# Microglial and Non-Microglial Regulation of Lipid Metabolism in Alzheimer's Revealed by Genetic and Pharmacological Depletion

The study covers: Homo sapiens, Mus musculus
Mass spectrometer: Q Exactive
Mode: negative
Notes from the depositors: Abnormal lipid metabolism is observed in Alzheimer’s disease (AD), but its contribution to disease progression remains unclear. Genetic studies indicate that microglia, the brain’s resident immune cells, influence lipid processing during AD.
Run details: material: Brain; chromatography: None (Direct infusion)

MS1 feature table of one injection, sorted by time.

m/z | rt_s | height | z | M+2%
891.921 | 172 | 4.0e4 | - | -
921.845 | 172 | 3.9e4 | - | -
755.074 | 172 | 3.7e4 | - | -
603.472 | 173 | 5.0e4 | - | -
757.010 | 173 | 4.0e4 | - | -
693.083 | 173 | 4.9e4 | - | -
769.566 | 173 | 4.9e4 | - | -
776.432 | 173 | 4.7e4 | - | -
781.511 | 173 | 4.7e4 | - | -
753.077 | 173 | 4.0e4 | - | -
894.480 | 173 | 3.9e4 | - | -
737.532 | 174 | 6.0e4 | - | -
655.947 | 174 | 5.4e4 | - | -
507.218 | 174 | 4.6e4 | - | -
910.548 | 174 | 4.5e4 | - | -
619.011 | 174 | 3.8e4 | - | -
643.444 | 174 | 5.4e4 | - | -
794.597 | 174 | 5.2e4 | - | -
680.506 | 174 | 4.5e4 | - | -
558.952 | 174 | 3.9e4 | - | -
801.498 | 175 | 5.6e4 | - | -
876.665 | 175 | 5.3e4 | - | -
819.546 | 175 | 4.5e4 | - | -
717.937 | 175 | 3.8e4 | - | -
780.552 | 176 | 5.9e4 | - | -
808.545 | 176 | 4.6e4 | - | -
780.469 | 176 | 4.2e4 | - | -
534.951 | 176 | 4.2e4 | - | -
888.662 | 176 | 3.9e4 | - | -
780.564 | 177 | 5.8e4 | - | -
876.425 | 177 | 5.6e4 | - | -
813.537 | 177 | 5.0e4 | - | -
793.555 | 177 | 4.4e4 | - | -
854.516 | 177 | 4.9e4 | - | -
748.985 | 177 | 4.6e4 | - | -
737.485 | 178 | 5.8e4 | - | -
836.469 | 178 | 5.5e4 | - | -
792.564 | 178 | 5.3e4 | - | -
765.536 | 178 | 4.6e4 | - | -
850.604 | 178 | 5.4e4 | - | -
579.120 | 178 | 4.9e4 | - | -
864.613 | 178 | 4.8e4 | - | -
817.611 | 178 | 4.5e4 | - | -
520.949 | 178 | 4.3e4 | - | -
776.495 | 178 | 4.1e4 | - | -
729.040 | 178 | 3.7e4 | - | -
584.948 | 179 | 5.2e4 | - | -
840.562 | 179 | 4.4e4 | - | -
782.563 | 179 | 5.9e4 | - | -
833.514 | 179 | 4.8e4 | - | -
575.944 | 179 | 4.1e4 | - | -
790.592 | 179 | 3.7e4 | - | -
834.571 | 180 | 5.3e4 | - | -
709.453 | 180 | 4.7e4 | - | -
769.498 | 180 | 4.1e4 | - | -
769.566 | 181 | 5.2e4 | - | -
684.583 | 181 | 4.7e4 | - | -
681.439 | 181 | 4.1e4 | - | -
842.586 | 181 | 3.7e4 | - | -
781.555 | 181 | 3.4e4 | - | -
666.988 | 182 | 5.5e4 | - | -
826.576 | 182 | 4.6e4 | - | -
910.548 | 182 | 4.6e4 | - | -
539.474 | 182 | 4.5e4 | - | -
918.829 | 183 | 6.0e4 | - | -
705.944 | 183 | 5.8e4 | - | -
859.928 | 183 | 5.7e4 | - | -
658.946 | 183 | 4.3e4 | - | -
909.421 | 183 | 4.0e4 | - | -
831.546 | 183 | 4.9e4 | - | -
814.718 | 183 | 4.7e4 | - | -
539.261 | 184 | 5.5e4 | - | -
813.537 | 184 | 4.1e4 | - | -
734.970 | 185 | 4.7e4 | - | -
658.522 | 185 | 4.0e4 | - | -
693.441 | 185 | 5.7e4 | - | -
621.285 | 185 | 5.3e4 | - | -
795.566 | 186 | 5.6e4 | - | -
683.467 | 186 | 5.6e4 | - | -
780.949 | 186 | 5.5e4 | - | -
844.602 | 186 | 5.4e4 | - | -
511.370 | 186 | 5.2e4 | - | -
741.938 | 186 | 5.7e4 | - | -
619.011 | 186 | 5.2e4 | - | -
776.495 | 186 | 4.7e4 | - | -
759.487 | 186 | 4.7e4 | - | -
653.033 | 186 | 4.4e4 | - | -
831.523 | 187 | 5.8e4 | - | -
641.112 | 187 | 5.6e4 | - | -
742.995 | 187 | 5.8e4 | - | -
585.050 | 187 | 5.8e4 | - | -
710.947 | 187 | 5.1e4 | - | -
708.933 | 188 | 5.3e4 | - | -
700.948 | 188 | 5.2e4 | - | -
859.928 | 188 | 5.6e4 | - | -
534.964 | 188 | 5.5e4 | - | -
538.480 | 188 | 5.0e4 | - | -
705.101 | 188 | 4.9e4 | - | -
691.941 | 188 | 4.9e4 | - | -
601.969 | 189 | 5.6e4 | - | -
919.936 | 189 | 4.8e4 | - | -
748.986 | 190 | 5.6e4 | - | -
605.950 | 190 | 5.2e4 | - | -
926.422 | 190 | 5.2e4 | - | -
726.436 | 190 | 5.0e4 | - | -
701.009 | 190 | 5.1e4 | - | -
641.112 | 191 | 6.0e4 | - | -
734.970 | 191 | 5.9e4 | - | -
766.957 | 191 | 5.9e4 | - | -
693.083 | 191 | 5.8e4 | - | -
750.962 | 191 | 5.7e4 | - | -
686.933 | 191 | 5.6e4 | - | -
560.451 | 191 | 5.6e4 | - | -
891.918 | 191 | 5.6e4 | - | -
588.500 | 191 | 5.9e4 | - | -
558.952 | 191 | 5.8e4 | - | -
584.948 | 192 | 6.0e4 | - | -
587.047 | 192 | 5.2e4 | - | -
689.088 | 192 | 5.0e4 | - | -
603.059 | 193 | 5.3e4 | - | -
759.488 | 193 | 4.8e4 | - | -
814.718 | 193 | 5.7e4 | - | -
850.604 | 193 | 5.2e4 | - | -
790.954 | 194 | 4.6e4 | - | -
893.426 | 194 | 4.5e4 | - | -
621.007 | 195 | 5.9e4 | - | -
894.940 | 195 | 5.5e4 | - | -
820.944 | 195 | 5.0e4 | - | -
616.967 | 195 | 4.4e4 | - | -
795.566 | 196 | 5.6e4 | - | -
566.950 | 196 | 5.5e4 | - | -
690.961 | 196 | 5.5e4 | - | -
894.573 | 196 | 5.2e4 | - | -
893.616 | 196 | 5.1e4 | - | -
780.469 | 196 | 5.9e4 | - | -
603.472 | 196 | 4.9e4 | - | -
710.947 | 197 | 5.7e4 | - | -
877.622 | 197 | 5.6e4 | - | -
765.536 | 197 | 5.0e4 | - | -
926.422 | 197 | 4.9e4 | - | -
507.218 | 197 | 4.4e4 | - | -
737.485 | 197 | 5.7e4 | - | -
593.447 | 198 | 4.3e4 | - | -
871.558 | 198 | 4.2e4 | - | -
681.440 | 198 | 3.8e4 | - | -
813.517 | 199 | 5.4e4 | - | -
793.555 | 199 | 4.8e4 | - | -
630.537 | 199 | 4.5e4 | - | -
878.493 | 200 | 5.9e4 | - | -
608.949 | 200 | 5.9e4 | - | -
535.230 | 200 | 4.7e4 | - | -
943.502 | 200 | 4.6e4 | - | -
739.062 | 200 | 4.4e4 | - | -
538.268 | 200 | 3.8e4 | - | -
820.620 | 201 | 5.7e4 | - | -
848.590 | 201 | 5.7e4 | - | -
854.516 | 201 | 5.1e4 | - | -
684.583 | 201 | 4.7e4 | - | -
884.941 | 201 | 4.6e4 | - | -
727.043 | 201 | 4.1e4 | - | -
592.454 | 201 | 4.4e4 | - | -
888.664 | 201 | 3.8e4 | - | -
844.539 | 202 | 4.4e4 | - | -
909.422 | 202 | 4.3e4 | - | -
601.969 | 202 | 3.9e4 | - | -
551.244 | 202 | 5.2e4 | - | -
726.436 | 202 | 4.5e4 | - | -
769.498 | 202 | 4.5e4 | - | -
721.499 | 203 | 5.6e4 | - | -
708.933 | 203 | 5.3e4 | - | -
859.519 | 204 | 5.1e4 | - | -
834.572 | 204 | 5.3e4 | - | -
842.586 | 204 | 4.5e4 | - | -
667.940 | 204 | 4.1e4 | - | -
840.562 | 205 | 4.0e4 | - | -
737.532 | 205 | 5.6e4 | - | -
859.424 | 205 | 5.4e4 | - | -
844.602 | 205 | 4.1e4 | - | -
878.492 | 206 | 4.8e4 | - | -
822.557 | 206 | 4.6e4 | - | -
601.062 | 206 | 4.5e4 | - | -
894.480 | 206 | 4.0e4 | - | -
717.937 | 206 | 5.4e4 | - | -
705.944 | 206 | 4.6e4 | - | -
910.547 | 206 | 4.4e4 | - | -
583.427 | 206 | 4.1e4 | - | -
833.642 | 206 | 4.0e4 | - | -
836.468 | 206 | 3.9e4 | - | -
795.566 | 207 | 5.5e4 | - | -
630.491 | 207 | 5.2e4 | - | -
839.635 | 207 | 4.6e4 | - | -
736.930 | 207 | 4.4e4 | - | -
765.536 | 207 | 4.4e4 | - | -
702.961 | 207 | 4.4e4 | - | -
740.496 | 207 | 4.3e4 | - | -
894.939 | 207 | 4.2e4 | - | -
637.020 | 207 | 4.1e4 | - | -
681.440 | 207 | 4.1e4 | - | -
726.436 | 208 | 5.8e4 | - | -
721.499 | 208 | 4.9e4 | - | -
